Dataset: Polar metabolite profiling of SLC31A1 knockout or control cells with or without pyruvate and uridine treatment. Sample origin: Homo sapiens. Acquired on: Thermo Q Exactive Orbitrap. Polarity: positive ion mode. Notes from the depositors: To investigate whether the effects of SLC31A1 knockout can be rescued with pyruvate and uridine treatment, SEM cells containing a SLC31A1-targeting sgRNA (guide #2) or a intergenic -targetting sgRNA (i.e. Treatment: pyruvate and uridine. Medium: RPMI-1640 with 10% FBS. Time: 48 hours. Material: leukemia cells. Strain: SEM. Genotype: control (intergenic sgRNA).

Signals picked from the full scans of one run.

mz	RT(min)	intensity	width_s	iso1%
541.103	12.41	3.2e4	18	-
528.119	12.41	2.9e4	22	-
429.063	12.43	3.4e4	68	-
612.136	12.43	2.7e4	40	-
607.110	12.43	2.7e4	43	-
409.058	12.46	3.5e4	29	-
369.248	12.49	1.2e5	23	-
453.086	12.49	8.8e4	28	-
115.087	12.49	7.8e4	23	-
445.097	12.49	3.8e4	22	-
531.097	12.49	3.6e4	51	-
116.071	12.51	3.4e5	23	7
446.093	12.51	1.0e5	17	-
475.068	12.51	8.9e4	45	29
384.112	12.51	5.8e4	17	-
377.010	12.51	4.7e4	12	-
540.101	12.51	3.8e4	34	-
126.128	12.51	2.9e4	167	-
339.054	12.54	3.1e5	15	12
380.081	12.54	8.6e4	17	-
445.057	12.54	4.3e4	61	-
535.093	12.54	3.7e4	45	-
482.113	12.54	3.5e4	61	-
363.054	12.56	1.7e5	15	12
385.036	12.56	1.0e5	15	-
411.052	12.56	4.4e4	22	-
434.127	12.56	3.7e4	14	-
456.041	12.56	3.5e4	31	-
401.010	12.56	3.2e4	15	-
370.251	12.56	2.8e4	15	-
408.112	12.59	9.2e4	15	-
345.043	12.59	3.6e4	17	-
621.314	12.59	3.1e4	9	-
377.031	12.61	4.7e4	15	-
405.026	12.61	3.2e4	15	-
534.130	12.64	9.1e4	26	21
551.125	12.64	6.7e4	15	-
250.038	12.64	5.3e4	15	-
456.096	12.64	5.2e4	22	-
491.103	12.64	2.9e4	39	-
